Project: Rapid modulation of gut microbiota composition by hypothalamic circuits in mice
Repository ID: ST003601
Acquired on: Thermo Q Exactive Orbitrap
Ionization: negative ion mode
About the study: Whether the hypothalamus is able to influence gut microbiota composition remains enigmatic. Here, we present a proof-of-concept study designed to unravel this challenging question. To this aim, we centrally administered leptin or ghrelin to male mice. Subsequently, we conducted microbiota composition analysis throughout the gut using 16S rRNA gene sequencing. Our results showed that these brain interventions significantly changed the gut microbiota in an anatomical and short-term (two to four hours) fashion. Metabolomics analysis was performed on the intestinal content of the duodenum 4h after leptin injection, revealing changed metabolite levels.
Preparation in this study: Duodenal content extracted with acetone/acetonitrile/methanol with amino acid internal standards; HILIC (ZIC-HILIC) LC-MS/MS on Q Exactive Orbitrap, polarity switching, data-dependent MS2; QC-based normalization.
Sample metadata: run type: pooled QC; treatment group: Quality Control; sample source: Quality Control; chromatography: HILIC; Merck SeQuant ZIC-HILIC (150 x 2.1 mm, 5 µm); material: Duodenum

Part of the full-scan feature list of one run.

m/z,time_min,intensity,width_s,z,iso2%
224.0416,15.87,5.1e4,221,-,-
161.8436,15.87,4.4e4,26,-,-
209.9495,15.87,4.0e4,19,-,-
134.0009,15.87,3.7e4,103,-,-
232.9444,15.87,2.6e4,19,-,-
158.9796,15.92,6.3e5,51,1,17
235.9538,15.92,3.4e5,39,-,-
119.9482,15.92,2.6e5,48,-,-
157.9772,15.92,1.4e5,64,-,-
345.2146,15.92,1.1e5,13,-,-
203.9373,15.92,1.0e5,74,-,-
181.0376,15.92,6.0e4,67,-,-
146.9245,15.92,4.3e4,64,-,-
148.9507,15.92,4.2e4,22,-,-
249.9421,15.92,3.8e4,32,-,-
126.8823,15.92,3.6e4,19,-,-
240.9109,15.92,3.4e4,32,-,-
294.9533,15.92,3.3e4,22,-,-
180.9739,15.98,1.6e5,55,-,-
182.9974,15.98,1.4e5,90,-,-
229.0060,15.98,9.1e4,55,-,-
197.9637,15.98,8.1e4,51,-,-
539.2825,15.98,7.2e4,13,-,-
94.0121,15.98,5.4e4,22,-,-
139.0049,15.98,4.0e4,180,-,-
258.1820,16.03,3.0e5,16,-,-
280.2363,16.03,3.3e4,38,-,-
143.0724,16.03,2.9e4,64,-,-
102.0206,16.08,2.2e5,13,-,-
91.0263,16.08,2.2e5,29,-,-
257.0713,16.08,2.1e5,16,-,-
309.1315,16.14,5.9e5,10,-,-
68.9957,16.14,3.9e5,22,-,-
331.1137,16.14,2.8e5,13,-,-
162.0712,16.14,1.9e5,13,-,-
274.0112,16.14,1.0e5,16,-,-
137.0368,16.14,8.1e4,42,-,-
199.0510,16.14,7.5e4,13,-,-
185.0574,16.14,5.1e4,41,-,-
281.2486,16.14,3.1e4,22,-,-
226.0696,16.19,6.7e5,16,-,-
239.0401,16.19,4.1e5,19,-,-
222.0500,16.19,4.1e5,19,1,-
318.1428,16.19,3.7e5,13,-,-
190.0397,16.19,1.8e5,13,-,-
340.1251,16.19,1.7e5,13,-,-
155.0605,16.19,1.6e5,13,-,-
231.0611,16.19,1.3e5,22,-,-
248.0510,16.19,1.2e5,19,-,-
212.0214,16.19,1.2e5,19,-,-
214.0185,16.19,5.9e4,16,-,-
282.0052,16.19,5.8e4,13,-,-
269.0880,16.19,3.3e4,58,-,-
268.0422,16.19,3.1e4,13,-,-
73.9707,16.19,2.7e4,32,-,-
130.0885,16.24,3.8e5,16,-,-
116.0729,16.24,1.1e5,16,-,-
253.9869,16.24,8.1e4,19,-,-
61.9901,16.24,4.3e4,13,-,-
154.9997,16.24,3.9e4,61,-,-
299.0492,16.24,3.0e4,32,-,-
179.0571,16.30,1.8e5,32,-,-
181.9481,16.30,5.1e4,19,-,-
229.1559,16.30,4.7e4,22,-,-
73.0296,16.30,4.0e4,42,-,-
243.0094,16.30,3.7e4,26,-,-
187.8617,16.35,5.1e5,10,-,-
90.9810,16.35,4.3e5,35,-,-
162.8402,16.35,4.1e5,10,-,-
116.0366,16.35,2.5e5,16,-,-
229.0047,16.35,9.0e4,26,-,-
192.0673,16.35,4.5e4,51,-,-
159.0674,16.35,4.5e4,167,-,-
114.0208,16.35,4.4e4,16,-,-
271.2274,16.35,3.4e4,80,-,-
173.0828,16.35,2.9e4,42,-,-
141.0206,16.35,2.6e4,26,-,-
299.2588,16.35,2.3e4,19,-,-
162.9835,16.40,5.4e4,74,-,-
145.0882,16.40,3.4e4,19,-,-
153.0315,16.40,3.4e4,35,-,-
273.0199,16.46,2.4e5,42,-,-
309.0793,16.46,9.9e4,19,-,-
185.0130,16.46,9.2e4,26,-,-
345.2144,16.46,8.8e4,16,-,-
103.0048,16.46,5.0e4,90,-,-
137.0467,16.46,4.9e4,67,-,-
69.0094,16.46,4.0e4,208,-,-
304.2362,16.46,3.8e4,57,-,-
257.0659,16.46,2.7e4,16,-,-
219.1102,16.51,5.0e5,13,-,-
241.0920,16.51,4.0e5,16,-,-
68.9958,16.51,3.8e5,35,-,-
131.0838,16.51,2.9e5,13,-,-
236.1002,16.51,1.9e5,16,-,-
258.0817,16.51,1.3e5,16,-,-
533.1042,16.51,1.3e5,16,-,-
115.0161,16.51,4.6e4,70,-,-
181.0726,16.51,3.7e4,167,-,-
213.1250,16.51,3.3e4,38,-,-
209.0815,16.56,1.2e5,16,-,-
91.0202,16.61,8.1e4,32,-,-
168.0789,16.61,7.3e4,13,-,-
255.1097,16.72,1.9e5,19,-,-
144.9244,16.72,3.6e4,23,-,-
214.8805,16.77,4.2e5,16,-,-
90.9819,16.77,3.2e5,26,-,-
164.8371,16.77,2.6e5,16,-,-
225.0997,16.77,1.8e5,16,-,-
159.8797,16.77,1.5e5,13,-,-
88.0412,16.77,9.3e4,96,-,-
288.0946,16.77,8.1e4,13,-,-
164.9581,16.77,7.1e4,228,-,-
241.8991,16.77,6.5e4,13,-,-
568.3100,16.77,6.4e4,16,-,-
170.9453,16.77,3.9e4,16,-,-
154.9294,16.83,2.9e4,19,-,-
90.9811,16.88,4.3e5,55,-,-
159.9663,16.88,3.9e4,32,-,-
235.9538,16.94,5.5e5,96,-,-
90.9800,16.94,2.5e5,29,-,-
208.9351,16.94,1.3e5,96,-,-
182.9805,16.94,1.3e5,13,-,-
291.0284,16.94,9.6e4,10,-,-
172.9587,16.94,9.2e4,80,-,-
136.0357,16.94,7.1e4,112,-,-
142.9829,16.94,6.0e4,35,-,-
213.9113,16.94,5.2e4,90,-,-
82.9466,16.94,3.2e4,48,-,-
167.0472,16.94,2.8e4,23,-,-
75.0090,16.99,4.7e5,420,-,-
145.0994,16.99,2.2e5,16,-,-
113.0006,16.99,7.4e4,122,-,-
126.0209,16.99,6.9e4,52,-,-
237.9503,16.99,5.6e4,81,-,-
84.9436,16.99,5.1e4,42,-,-
183.0009,16.99,5.0e4,26,-,-
313.9307,16.99,4.2e4,29,-,-
220.9623,16.99,2.2e4,26,-,-
244.1666,17.04,8.4e4,32,-,-
236.9535,17.04,5.6e4,32,-,-
154.9198,17.04,4.4e4,61,-,-
225.0998,17.15,1.3e5,16,-,-
129.0325,17.15,4.0e4,90,-,-
185.0575,17.15,3.4e4,42,-,-
174.0418,17.15,3.2e4,61,-,-
255.1098,17.20,2.8e5,16,-,-
181.9386,17.20,9.3e4,141,-,-
400.2789,17.20,6.2e4,157,-,-
217.9923,17.20,5.0e4,103,-,-
170.9453,17.20,4.6e4,71,-,-
160.0414,17.20,3.0e4,32,-,-
182.9977,17.26,1.3e5,206,-,-
144.9930,17.26,7.5e4,157,-,-
144.0466,17.26,4.5e4,39,-,-
90.9114,17.26,4.3e4,26,-,-
130.0634,17.26,4.1e4,39,-,-
84.0096,17.26,3.7e4,74,-,-
255.2330,17.26,2.7e4,42,-,-
148.9712,17.31,1.1e5,74,-,-
88.0045,17.31,4.9e4,26,-,-
194.0830,17.31,4.9e4,116,-,-
126.9063,17.31,3.4e4,23,-,-
68.9958,17.37,4.2e5,38,-,-
346.0560,17.37,5.1e4,74,-,-
173.0577,17.37,3.3e4,55,-,-
152.9970,17.37,3.2e4,52,-,-
157.9773,17.42,1.7e5,145,-,-
159.9730,17.42,9.7e4,77,-,-
104.9550,17.42,5.8e4,58,-,-
310.9316,17.42,5.1e4,205,-,-
128.9609,17.47,2.5e5,845,-,-
304.2362,17.47,3.4e4,45,-,-
91.0276,17.53,4.3e5,45,-,-
316.9481,17.53,3.7e4,77,-,-
91.0184,17.58,1.4e5,26,-,-
248.9219,17.58,1.4e5,158,-,-
282.1207,17.58,1.3e5,10,-,-
229.0054,17.58,8.0e4,26,-,-
91.0271,17.63,3.7e5,26,-,-
235.9264,17.63,6.5e4,55,-,-
453.3053,17.63,5.2e4,74,-,-
159.9663,17.63,5.1e4,48,-,-
315.8336,17.63,4.2e4,32,-,-
186.9301,17.63,2.4e4,19,-,-
268.1049,17.69,1.1e5,19,-,-
141.0318,17.69,5.3e4,16,-,-
209.9197,17.69,2.2e4,19,-,-
228.9992,17.74,1.8e5,32,-,-
211.0842,17.74,1.3e5,16,-,-
327.0948,17.74,3.0e4,61,-,-
136.9110,17.74,2.7e4,26,-,-
241.0944,17.79,9.6e4,22,-,-
162.9835,17.79,4.0e4,132,-,-
82.9466,17.79,3.8e4,129,-,-
146.9734,17.85,6.0e4,68,-,-
68.9941,17.85,3.9e4,71,-,-
260.9159,17.85,3.6e4,29,-,-
178.9213,17.85,3.4e4,19,-,-
142.9762,17.85,3.3e4,58,-,-
196.9478,17.85,2.4e4,22,-,-
88.0045,17.90,5.1e4,32,-,-
153.0317,17.90,4.6e4,29,-,-
229.9375,17.90,3.2e4,39,-,-
121.0307,17.95,1.9e5,488,-,-
210.9322,17.95,5.4e4,138,-,-
155.8753,17.95,5.2e4,87,-,-
325.2386,17.95,5.0e4,84,-,-
236.0053,17.95,4.2e4,26,-,-
145.0994,17.95,3.9e4,23,-,-
163.8739,17.95,3.7e4,71,-,-
162.0783,17.95,3.5e4,64,-,-
182.9826,18.01,1.1e5,45,-,-
126.0210,18.01,5.0e4,84,-,-
132.0680,18.01,4.3e4,45,-,-
317.1834,18.01,2.8e4,23,-,-
185.8460,18.06,2.3e4,16,-,-
112.0417,18.12,3.6e4,51,-,-
172.9424,18.12,3.2e4,23,-,-
134.0507,18.12,3.0e4,16,-,-
245.8947,18.17,3.7e4,23,-,-
69.0094,18.17,3.5e4,77,-,-
213.8839,18.17,3.0e4,19,-,-
90.9813,18.22,4.3e5,39,-,-
114.9911,18.22,3.7e4,16,-,-
216.1359,18.28,1.9e5,13,-,-
103.0410,18.28,1.3e5,376,-,-
243.0624,18.28,3.4e4,32,-,-
91.0222,18.39,9.4e4,93,-,-
98.0256,18.39,4.6e4,55,-,-
129.0323,18.39,4.1e4,93,-,-
90.9115,18.39,4.0e4,23,-,-
260.9157,18.39,3.4e4,35,-,-
84.0097,18.39,2.8e4,16,-,-
91.0283,18.44,3.5e5,32,-,-
246.1459,18.44,2.8e5,16,-,-
183.0053,18.44,3.8e4,39,-,-
202.1205,18.49,6.4e4,13,-,-
194.9248,18.55,6.7e4,312,-,-
260.1361,18.60,1.7e5,13,-,-
91.0145,18.65,1.8e5,71,-,-
178.9782,18.65,7.1e4,112,-,-
185.0132,18.65,3.3e4,26,-,-
90.9807,18.71,4.8e5,26,-,-
91.0272,18.71,4.6e5,22,-,-
68.9958,18.76,3.5e5,48,-,-
159.0674,18.76,5.6e4,80,-,-
138.8612,18.76,2.9e4,13,-,-
228.9992,18.87,1.8e5,35,-,-
185.0938,18.87,4.1e4,55,-,-
110.0260,18.87,4.1e4,29,-,-
232.1304,18.92,1.3e5,16,-,-
156.0676,18.92,4.9e4,51,-,-
114.9911,18.92,4.2e4,48,-,-
453.3050,18.92,4.0e4,42,-,-
114.0208,18.92,4.0e4,35,-,-
185.0574,18.92,3.9e4,58,-,-
343.8939,18.92,3.2e4,32,-,-
154.9294,18.92,2.9e4,22,-,-
91.0274,18.97,4.1e5,10,-,-
102.0205,18.97,1.6e5,16,-,-
187.1095,18.97,9.0e4,61,-,-
187.0985,19.03,6.6e4,122,-,-
173.0940,19.03,4.6e4,64,-,-
74.0249,19.03,4.1e4,32,-,-
192.0674,19.03,3.2e4,32,-,-
141.0206,19.03,3.2e4,42,-,-
132.0679,19.08,4.0e4,39,-,-
346.0561,19.08,3.9e4,119,-,-
185.8460,19.08,3.5e4,48,-,-
91.0275,19.13,3.9e5,32,-,-
209.9197,19.13,5.4e4,87,-,-
177.0414,19.13,5.3e4,154,-,-
94.9260,19.13,4.6e4,26,-,-
68.9958,19.19,3.3e5,16,-,-
248.9604,19.19,1.1e5,209,-,-
148.0450,19.19,9.8e4,106,-,-
182.9804,19.19,8.9e4,19,-,-
289.0677,19.19,7.4e4,77,-,-
170.9454,19.19,6.0e4,100,-,-
84.9912,19.19,4.8e4,247,-,-
103.0048,19.19,4.4e4,29,-,-
162.9835,19.19,3.6e4,55,-,-
154.0634,19.19,3.4e4,29,-,-
158.9796,19.24,9.4e4,144,-,-
90.9863,19.24,8.2e4,42,-,-
401.2913,19.24,4.5e4,109,-,-
135.9222,19.24,3.6e4,29,-,-
254.0155,19.24,3.3e4,23,-,-
170.8342,19.29,4.4e5,19,-,-
168.8372,19.29,3.4e5,23,-,-
197.8529,19.29,2.8e5,23,-,-
172.8309,19.29,2.2e5,23,1,36
195.8559,19.29,1.9e5,23,-,-
113.0006,19.29,6.1e4,109,-,-
96.0100,19.29,5.8e4,35,-,-
239.9040,19.29,5.0e4,61,-,-
201.8485,19.29,4.4e4,19,-,-
189.8708,19.29,3.6e4,23,-,-
172.9866,19.29,3.2e4,23,-,-
316.8748,19.29,3.1e4,23,-,-
199.8504,19.35,1.2e5,23,-,-
326.9035,19.40,6.7e4,112,-,-
88.0045,19.40,4.3e4,29,-,-
154.9199,19.40,2.7e4,29,-,-
90.9848,19.46,7.5e4,45,-,-
260.9161,19.46,4.0e4,19,-,-
264.9342,19.46,3.6e4,39,-,-
90.9803,19.51,4.0e5,13,-,-
68.9958,19.51,3.5e5,80,-,-
188.9338,19.51,5.3e4,106,-,-
238.9321,19.51,5.1e4,26,-,-
289.9020,19.51,3.2e4,32,-,-
71.0139,19.56,2.2e5,501,-,-
88.9886,19.56,5.7e4,113,-,-
128.8793,19.56,3.4e4,29,-,-
154.9972,19.56,2.7e4,45,-,-
69.0094,19.62,4.3e4,90,-,-
181.0377,19.67,6.0e4,48,-,-
98.0255,19.67,4.9e4,29,-,-
170.8850,19.67,3.6e4,45,-,-
165.8376,19.67,3.5e4,26,-,-
154.0634,19.67,3.0e4,29,-,-
90.9808,19.72,4.2e5,42,-,-
91.0284,19.72,3.5e5,13,-,-
212.8853,19.72,2.0e5,80,-,-
168.8880,19.72,1.3e5,74,-,-
204.9250,19.72,7.9e4,71,-,-
188.8955,19.72,6.9e4,84,-,-
74.0249,19.72,2.6e4,22,-,-
185.8665,19.78,4.4e5,116,-,-
94.9726,19.78,7.1e4,132,-,-
224.9998,19.78,6.4e4,167,-,-
226.9097,19.78,6.2e4,42,-,-
142.9829,19.78,4.7e4,51,-,-
327.0947,19.78,4.2e4,29,-,-
178.9214,19.78,3.9e4,61,-,-
61.9898,19.78,3.3e4,35,-,-
241.8992,19.83,5.8e5,74,-,-
91.0274,19.83,4.5e5,38,-,-
243.8993,19.83,2.3e5,83,-,-
90.9800,19.83,1.8e5,16,-,-
122.8956,19.83,1.7e5,67,-,-
90.9932,19.83,1.4e5,29,-,-
231.9439,19.83,1.2e5,100,-,-
209.9496,19.83,8.2e4,71,-,-
181.9481,19.83,6.9e4,225,-,-
316.9214,19.83,5.7e4,64,-,-
194.0830,19.83,5.2e4,32,-,-
187.8733,19.83,5.0e4,74,-,-
265.8773,19.83,4.7e4,26,-,-
236.0053,19.83,3.1e4,29,-,-
245.8948,19.88,1.2e5,74,-,-
190.8594,19.88,1.1e5,112,-,-
224.9092,19.88,9.1e4,109,-,-
104.9551,19.88,7.5e4,135,-,-
137.0467,19.88,5.9e4,173,-,-
96.0100,19.88,5.2e4,19,-,-
62.9853,19.88,3.7e4,257,-,-
191.8627,19.88,3.6e4,32,-,-
177.9065,19.88,3.5e4,29,-,-
213.9172,19.88,2.8e4,26,-,-
174.0029,19.94,3.3e5,77,-,-
90.9817,19.94,2.9e5,42,-,-
143.8662,19.94,1.4e5,83,-,-
90.9946,19.94,1.3e5,74,-,-
163.8739,19.94,7.9e4,35,-,-
403.3068,19.94,7.1e4,26,-,-
157.8844,19.94,5.3e4,71,-,-
151.0624,19.94,4.1e4,42,-,-
143.0724,19.94,3.9e4,64,-,-
136.9110,19.94,3.8e4,16,-,-
248.8872,19.94,3.7e4,80,-,-
91.0102,19.99,2.4e5,74,-,-
186.8984,19.99,1.8e5,96,-,-
375.2755,19.99,9.5e4,154,-,-
215.8809,19.99,9.2e4,87,-,-
180.0676,19.99,5.4e4,55,-,-
82.9466,19.99,5.4e4,55,-,-
181.0727,19.99,4.5e4,116,-,-
159.9874,19.99,4.2e4,51,-,-
218.8767,19.99,3.6e4,64,-,-
185.0132,19.99,3.0e4,35,-,-
159.8797,20.04,6.9e5,100,-,-
161.8768,20.04,4.0e5,106,-,-
141.8690,20.04,2.1e5,77,-,-
255.8221,20.04,1.5e5,77,-,-
206.9222,20.04,5.0e4,58,-,-
155.8755,20.04,4.3e4,45,-,-
188.8587,20.04,4.2e4,32,-,-
192.0344,20.04,3.7e4,45,-,-
169.0881,20.04,2.9e4,32,-,-
124.9852,20.10,6.6e4,84,-,-
124.8923,20.10,6.3e4,51,-,-
183.8492,20.10,5.9e4,87,-,-
260.9160,20.10,5.0e4,35,-,-
73.9707,20.10,4.4e4,334,-,-
259.8158,20.10,4.2e4,51,-,-
182.8976,20.10,3.5e4,32,-,-
179.9037,20.10,3.0e4,38,-,-
